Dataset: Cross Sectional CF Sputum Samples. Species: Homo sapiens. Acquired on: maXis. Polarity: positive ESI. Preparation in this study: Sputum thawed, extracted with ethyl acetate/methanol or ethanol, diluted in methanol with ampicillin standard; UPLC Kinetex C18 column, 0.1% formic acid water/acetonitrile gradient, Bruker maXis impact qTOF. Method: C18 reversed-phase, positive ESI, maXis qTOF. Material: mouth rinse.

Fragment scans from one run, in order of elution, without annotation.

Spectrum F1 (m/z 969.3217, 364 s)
437.1938 : 999
438.1980 : 502
512.1159 : 185
254.0401 : 128
884.9282 : 128
365.1009 : 126
453.1655 : 126
645.1904 : 118
558.1496 : 106
551.0663 : 102
671.1479 : 102
414.2631 : 100
560.8157 : 99
583.0209 : 99

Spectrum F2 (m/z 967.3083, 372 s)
437.1950 : 999
438.1953 : 604
513.1152 : 196
140.0708 : 154
735.4153 : 149
418.8801 : 145
512.1462 : 136
433.7752 : 132
493.9500 : 132
370.9239 : 127
515.1231 : 118
421.8269 : 116
871.9128 : 116
323.6539 : 109

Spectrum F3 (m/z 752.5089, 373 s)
437.1940 : 999
338.3009 : 333
337.1035 : 243
438.2004 : 197
339.3080 : 96
437.2769 : 82
641.1822 : 75
337.1407 : 73
340.3080 : 72
196.8748 : 71
440.2007 : 66
439.1993 : 65
292.9163 : 63
436.1676 : 63

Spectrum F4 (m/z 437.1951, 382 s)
437.1940 : 999
303.1214 : 179
371.1654 : 59
413.1350 : 58
261.9781 : 57
120.0886 : 54
198.8603 : 53
289.1046 : 52
363.2003 : 51
364.1481 : 47
321.1270 : 46
304.1235 : 45
105.0730 : 44
153.0760 : 43

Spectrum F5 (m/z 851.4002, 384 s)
437.1951 : 999
438.1998 : 259
439.2050 : 144
184.0675 : 71
622.0239 : 50
205.0585 : 46
439.2875 : 46
303.1152 : 44
280.9396 : 43
715.0258 : 41
283.9464 : 39
479.1693 : 39
808.0027 : 39
233.0272 : 37

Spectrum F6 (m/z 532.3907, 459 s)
532.3906 : 999
326.7153 : 266
183.0003 : 248
198.8517 : 226
226.9431 : 208
125.0333 : 190
134.0228 : 190
169.0405 : 186
313.8794 : 186
433.1129 : 186
242.9441 : 182
521.7042 : 171
280.8525 : 168
327.1934 : 168

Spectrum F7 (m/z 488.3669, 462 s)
488.3657 : 999
173.1361 : 166
486.2800 : 143
471.9169 : 134
200.8643 : 128
357.1379 : 128
388.8199 : 123
311.0267 : 114
194.1261 : 112
224.9000 : 112
387.8718 : 112
485.0139 : 112
195.1356 : 101
234.9917 : 101

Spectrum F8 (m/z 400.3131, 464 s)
311.2951 : 999
108.9947 : 531
168.8546 : 504
189.0001 : 486
204.9957 : 459
267.1126 : 450
169.0458 : 432
275.1814 : 432
164.9306 : 423
217.0979 : 378
287.1172 : 369
363.1586 : 333
343.2252 : 324
254.0528 : 315

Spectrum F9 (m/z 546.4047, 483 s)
546.4094 : 999
503.3521 : 333
477.2472 : 323
544.2924 : 284
242.1454 : 279
119.0885 : 274
274.0941 : 274
313.1755 : 269
192.8400 : 265
137.0732 : 260
365.1880 : 255
471.2039 : 250
421.6963 : 240
135.0050 : 230

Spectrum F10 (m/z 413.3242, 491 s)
413.3255 : 999
313.2036 : 146
124.0217 : 128
170.9637 : 124
135.0789 : 102
184.9741 : 102
332.2288 : 98
356.1949 : 98
237.1262 : 96
353.2558 : 96
187.0809 : 91
82.9446 : 89
190.0152 : 83
329.1488 : 76

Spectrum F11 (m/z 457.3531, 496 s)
457.3538 : 999
211.0483 : 141
343.1480 : 141
210.0877 : 139
190.0155 : 128
301.2114 : 128
218.0862 : 123
253.2139 : 119
343.2253 : 114
187.1463 : 107
196.8694 : 103
371.1349 : 100
87.8694 : 98
311.2439 : 98

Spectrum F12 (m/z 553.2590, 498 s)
553.2587 : 999
119.0855 : 116
419.1853 : 68
120.0854 : 52
172.1696 : 47
419.2367 : 40
420.1893 : 36
121.0908 : 28
510.5095 : 28
533.3569 : 28
545.4853 : 27
328.9330 : 26
134.9728 : 25
263.1250 : 25

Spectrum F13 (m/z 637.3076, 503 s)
525.1832 : 999
581.2457 : 889
337.0213 : 696
393.0862 : 563
582.2504 : 542
637.3095 : 279
526.1841 : 252
583.2438 : 241
470.1343 : 169
107.9718 : 159
394.0846 : 155
162.0430 : 138
175.1323 : 136
153.0169 : 135

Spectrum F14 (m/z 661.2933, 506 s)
659.2891 : 999
661.2941 : 99
519.2729 : 76
391.1609 : 66
136.0442 : 40
511.8440 : 40
203.0733 : 40
290.9973 : 40
254.8233 : 39
263.1248 : 36
321.8541 : 35
233.0391 : 34
283.8423 : 34
313.1722 : 34

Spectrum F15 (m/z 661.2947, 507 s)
659.2895 : 999
661.2993 : 314
135.9723 : 133
236.9397 : 131
391.1789 : 114
659.5645 : 114
659.1817 : 112
416.1142 : 107
216.9251 : 105
481.3167 : 101
398.8994 : 91
544.5989 : 87
318.9150 : 82
479.2995 : 82

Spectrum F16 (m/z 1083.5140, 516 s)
553.2595 : 999
554.2603 : 389
553.3259 : 121
555.2570 : 112
571.2700 : 84
532.2845 : 78
474.9828 : 74
760.9158 : 74
138.0057 : 73
554.9319 : 70
168.0366 : 69
421.8227 : 69
559.2863 : 65
761.8538 : 65

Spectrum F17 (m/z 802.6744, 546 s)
184.0748 : 999
256.8190 : 132
377.1335 : 126
196.0169 : 113
503.8925 : 107
347.0072 : 105
628.0425 : 102
457.7307 : 98
185.0756 : 97
138.9041 : 95
230.9561 : 95
224.0122 : 94
405.7860 : 94
394.8839 : 92

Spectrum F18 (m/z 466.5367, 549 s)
466.5340 : 999
162.9908 : 161
443.4212 : 161
414.3679 : 148
327.9525 : 146
214.2600 : 140
391.3240 : 138
135.0050 : 135
182.9170 : 130
105.0647 : 125
464.3246 : 125
258.8148 : 123
354.3139 : 123
90.9745 : 118

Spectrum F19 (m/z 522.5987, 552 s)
522.5971 : 999
240.0620 : 136
133.0810 : 112
153.9849 : 110
410.1262 : 105
162.9960 : 100
270.1003 : 100
371.8705 : 94
504.5037 : 94
289.9368 : 89
135.0028 : 87
352.8042 : 87
239.0098 : 86
519.3507 : 84

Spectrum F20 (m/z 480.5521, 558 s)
480.5509 : 999
184.8885 : 198
230.9918 : 144
284.3278 : 142
148.9401 : 134
182.8954 : 132
200.8581 : 117
162.9983 : 116
330.8821 : 112
185.8836 : 108
225.0274 : 108
423.7231 : 108
91.9804 : 106
106.0695 : 106

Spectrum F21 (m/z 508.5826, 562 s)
508.5803 : 999
270.3115 : 100
190.0207 : 70
111.0840 : 64
283.3098 : 63
454.4991 : 60
177.1689 : 58
307.2268 : 58
242.2831 : 57
135.0050 : 56
153.1373 : 55
276.9417 : 55
365.1423 : 55
170.0163 : 52

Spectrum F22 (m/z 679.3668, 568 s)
509.1899 : 999
271.2064 : 676
643.2899 : 672
621.3126 : 644
510.1933 : 504
565.2506 : 490
335.1741 : 405
453.1198 : 337
223.0527 : 253
279.1144 : 251
215.1420 : 191
622.3134 : 164
177.0710 : 152
233.1239 : 150

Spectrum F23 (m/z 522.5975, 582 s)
522.5977 : 999
382.3239 : 140
506.5460 : 118
240.8572 : 116
148.9354 : 114
203.0647 : 114
190.0146 : 111
184.8884 : 109
270.3256 : 109
264.9821 : 107
190.0455 : 106
254.2872 : 104
349.0910 : 97
520.3929 : 97

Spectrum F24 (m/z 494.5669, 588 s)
494.5653 : 999
90.9783 : 292
242.8418 : 201
133.0900 : 180
425.2427 : 173
198.8572 : 156
149.1319 : 145
235.9643 : 136
176.0936 : 134
162.0505 : 132
242.2783 : 132
360.8094 : 132
125.0666 : 130
176.0667 : 130

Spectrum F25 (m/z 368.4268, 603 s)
368.4260 : 999
82.9466 : 170
184.8911 : 170
313.1797 : 168
162.0485 : 150
312.1709 : 115
247.1801 : 109
134.0185 : 107
324.3235 : 99
230.1323 : 93
311.3109 : 93
287.2154 : 91
173.9848 : 85
202.0947 : 85

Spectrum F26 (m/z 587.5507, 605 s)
587.5524 : 999
190.0155 : 108
226.9509 : 85
321.2911 : 82
536.8010 : 82
110.0639 : 79
162.0501 : 78
308.8182 : 78
519.2422 : 75
87.9738 : 74
333.0121 : 74
381.1203 : 74
323.1574 : 73
528.3004 : 73

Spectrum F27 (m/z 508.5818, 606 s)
508.5832 : 999
226.9513 : 90
184.8836 : 71
191.0250 : 71
317.8737 : 71
270.9894 : 69
134.0153 : 67
120.0014 : 63
254.2776 : 62
268.2996 : 61
184.9095 : 60
162.9883 : 59
256.3021 : 57
284.8109 : 57

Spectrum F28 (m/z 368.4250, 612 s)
368.4255 : 999
161.1006 : 111
297.2224 : 110
325.1687 : 96
80.9509 : 84
104.0262 : 81
184.8878 : 81
353.1627 : 81
186.2228 : 80
221.9163 : 80
162.0482 : 77
349.3252 : 76
221.1116 : 70
271.1729 : 67

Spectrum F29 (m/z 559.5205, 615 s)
559.5219 : 999
242.8508 : 68
216.9234 : 49
89.0643 : 44
322.3043 : 42
162.9926 : 39
254.0554 : 36
344.2321 : 35
520.5892 : 35
281.3065 : 34
263.9515 : 34
256.8270 : 33
342.7782 : 33
158.9684 : 32

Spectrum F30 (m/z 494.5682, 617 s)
494.5688 : 999
252.8758 : 141
184.8904 : 120
109.0717 : 98
162.0661 : 77
189.0332 : 77
253.0402 : 71
218.0336 : 70
387.1715 : 69
226.9586 : 67
242.2963 : 65
147.0108 : 64
270.2771 : 62
320.8529 : 61

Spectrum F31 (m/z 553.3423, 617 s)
497.2834 : 999
550.6303 : 800
551.6395 : 450
498.2808 : 273
184.8854 : 254
218.9151 : 205
390.0244 : 182
551.4499 : 173
185.8895 : 168
90.9785 : 154
282.8991 : 149
315.9615 : 149
515.2821 : 149
105.0059 : 147

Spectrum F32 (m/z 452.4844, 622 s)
452.4832 : 999
228.2283 : 316
216.9337 : 196
191.2394 : 140
201.2303 : 138
185.0093 : 131
197.0644 : 125
217.1886 : 120
189.0054 : 118
235.1315 : 116
256.2584 : 114
414.5096 : 114
249.0646 : 105
184.8859 : 101

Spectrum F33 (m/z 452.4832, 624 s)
452.4828 : 999
228.2283 : 225
256.2607 : 159
284.2923 : 91
200.1984 : 90
103.0934 : 76
49.9545 : 75
173.9893 : 68
90.9744 : 67
231.1337 : 65
190.0178 : 64
312.3232 : 64
254.1315 : 63
257.2817 : 63

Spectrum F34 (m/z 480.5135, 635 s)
480.5160 : 999
257.2609 : 151
464.2337 : 82
100.0760 : 81
284.2838 : 76
77.8949 : 72
303.8591 : 68
380.4168 : 68
263.1982 : 65
80.9489 : 63
314.8974 : 61
162.0556 : 60
242.2964 : 60
217.0973 : 59

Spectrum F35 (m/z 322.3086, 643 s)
322.3101 : 999
110.0607 : 174
320.1693 : 140
215.1222 : 117
239.1078 : 110
106.0430 : 103
107.0710 : 103
97.0499 : 92
281.1490 : 92
230.9134 : 90
236.1904 : 89
237.2027 : 87
124.0699 : 85
130.1594 : 82

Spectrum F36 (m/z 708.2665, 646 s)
667.2398 : 999
669.2401 : 360
668.2435 : 338
670.2384 : 156
333.0669 : 91
216.9203 : 89
651.2130 : 81
226.9554 : 77
667.1004 : 72
669.3205 : 72
433.1229 : 71
687.2550 : 66
473.8274 : 63
667.5533 : 63

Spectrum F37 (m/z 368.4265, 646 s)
368.4262 : 999
237.1082 : 127
152.9605 : 113
324.3235 : 111
80.9492 : 108
132.9894 : 106
104.0100 : 104
325.3266 : 102
172.0079 : 99
189.1150 : 94
106.9519 : 92
162.0483 : 90
243.1149 : 90
366.2035 : 90

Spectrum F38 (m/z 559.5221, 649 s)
559.5205 : 999
90.9768 : 142
215.1289 : 133
158.9632 : 124
162.9942 : 123
165.1660 : 114
284.8060 : 114
329.1537 : 110
191.0148 : 108
352.3610 : 107
160.0327 : 105
557.4095 : 105
252.1339 : 103
408.7236 : 103

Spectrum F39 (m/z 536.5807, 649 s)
536.5804 : 999
282.2802 : 532
299.3059 : 170
190.0185 : 144
284.2921 : 142
216.9211 : 135
283.2817 : 134
281.2990 : 125
176.0706 : 88
254.2057 : 87
492.5507 : 87
73.0265 : 84
106.9481 : 81
270.3363 : 77

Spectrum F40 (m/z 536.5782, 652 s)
282.2782 : 999
536.5790 : 990
299.3004 : 306
281.2944 : 174
284.2901 : 143
271.3137 : 115
162.9987 : 114
184.8932 : 103
351.3829 : 100
95.0851 : 99
270.3199 : 99
115.8632 : 94
102.0909 : 92
300.0532 : 92

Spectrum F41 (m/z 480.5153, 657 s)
480.5168 : 999
158.9629 : 207
216.9207 : 194
218.9195 : 189
90.9783 : 163
217.9216 : 158
135.0050 : 149
265.0791 : 139
314.8169 : 128
219.0587 : 123
365.0169 : 121
279.0563 : 119
477.8746 : 115
134.0182 : 114

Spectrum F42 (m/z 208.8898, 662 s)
150.0648 : 999
151.0709 : 218
126.0605 : 191
118.0671 : 182
82.9449 : 158
107.0837 : 155
106.0658 : 153
167.0799 : 142
124.0855 : 140
131.1460 : 126
163.1030 : 115
148.0861 : 112
150.1026 : 112
129.9400 : 110

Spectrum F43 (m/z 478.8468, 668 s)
158.9623 : 999
244.8417 : 749
265.1673 : 727
124.1084 : 706
140.1441 : 673
176.0624 : 662
134.9984 : 652
138.9056 : 652
131.0845 : 630
102.0931 : 619
216.9164 : 619
218.9094 : 619
343.2296 : 619
163.0141 : 597

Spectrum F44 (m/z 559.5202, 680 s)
559.5232 : 999
184.8898 : 293
208.8876 : 252
216.9179 : 209
177.0610 : 195
313.8910 : 176
87.0498 : 169
132.9828 : 169
162.9913 : 169
252.8729 : 166
270.3166 : 159
241.0430 : 155
329.0057 : 150
213.0983 : 147

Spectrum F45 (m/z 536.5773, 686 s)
536.5794 : 999
282.2800 : 287
281.2949 : 205
284.2917 : 173
254.2859 : 131
283.2830 : 121
300.8249 : 119
282.3538 : 109
284.2409 : 97
206.8943 : 96
252.8943 : 96
280.9459 : 96
341.2024 : 96
196.8618 : 94

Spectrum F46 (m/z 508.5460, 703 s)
508.5450 : 999
176.0631 : 321
80.9560 : 180
255.0573 : 166
216.9259 : 159
244.9430 : 155
87.9809 : 148
256.2544 : 148
190.0120 : 141
340.1923 : 141
158.9625 : 138
506.3297 : 138
284.2856 : 136
189.0186 : 134

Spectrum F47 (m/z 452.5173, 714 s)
452.5185 : 999
104.0080 : 238
278.2007 : 163
217.0014 : 156
394.2086 : 156
150.9413 : 154
200.8670 : 149
134.0161 : 147
186.1904 : 140
380.3600 : 135
206.8919 : 133
310.0702 : 131
152.0130 : 128
177.0739 : 128

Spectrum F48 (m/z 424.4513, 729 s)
424.4512 : 999
200.2002 : 306
228.2365 : 151
256.2603 : 148
124.0835 : 123
257.2666 : 114
240.1785 : 112
162.9923 : 110
244.8438 : 110
97.0645 : 107
195.9884 : 105
227.2005 : 97
253.9287 : 97
82.9463 : 95

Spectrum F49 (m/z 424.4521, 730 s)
424.4498 : 999
256.2607 : 274
172.1674 : 220
200.1986 : 216
82.9482 : 166
130.1186 : 117
104.0078 : 115
148.0100 : 109
284.2976 : 99
135.0026 : 98
394.1565 : 95
102.0931 : 90
202.9088 : 90
184.8858 : 88

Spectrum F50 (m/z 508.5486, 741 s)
508.5493 : 999
284.2923 : 91
256.2654 : 77
282.2791 : 73
270.3123 : 56
217.1099 : 52
184.8865 : 49
318.7983 : 49
285.3015 : 48
106.9643 : 47
90.9779 : 47
244.1111 : 46
284.1744 : 46
263.1284 : 45

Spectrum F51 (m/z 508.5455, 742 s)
508.5459 : 999
256.2617 : 128
184.8920 : 100
221.1467 : 97
189.0107 : 91
87.9848 : 89
186.1086 : 77
284.2906 : 77
255.9284 : 75
268.2961 : 71
83.0496 : 70
254.2488 : 70
226.1799 : 68
135.0002 : 67

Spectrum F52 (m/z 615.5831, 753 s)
615.5830 : 999
226.9512 : 426
284.9092 : 334
613.5372 : 307
399.8497 : 239
613.3392 : 216
134.0182 : 207
227.9572 : 201
276.8763 : 198
168.9971 : 195
221.1505 : 192
304.0096 : 189
478.9568 : 189
191.1822 : 186

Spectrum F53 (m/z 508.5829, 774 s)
508.5805 : 999
298.8252 : 144
506.5554 : 138
151.1123 : 131
158.9629 : 127
270.9734 : 127
270.3191 : 125
168.9968 : 123
182.8312 : 121
234.9885 : 121
307.1297 : 121
206.8901 : 119
228.8761 : 117
213.0080 : 115

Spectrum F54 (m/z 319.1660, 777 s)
319.1633 : 999
213.1140 : 360
278.1389 : 310
261.1067 : 257
212.1035 : 251
238.1085 : 218
214.1073 : 214
237.1093 : 194
184.8911 : 159
271.0877 : 142
198.0816 : 137
260.1984 : 137
197.0838 : 133
166.0891 : 129

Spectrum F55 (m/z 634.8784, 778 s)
226.9504 : 999
158.9636 : 305
216.9188 : 162
294.9438 : 160
200.9482 : 147
263.0792 : 126
227.9552 : 122
313.2385 : 120
498.7459 : 120
310.8400 : 107
124.0969 : 105
430.9185 : 103
199.1712 : 102
233.1753 : 98

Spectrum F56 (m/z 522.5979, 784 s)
522.5955 : 999
184.8898 : 203
162.9903 : 124
406.2808 : 124
276.1144 : 115
483.2753 : 115
320.8729 : 106
337.1119 : 106
254.1437 : 104
297.9037 : 104
511.8735 : 104
253.8775 : 95
307.9755 : 88
442.2486 : 88
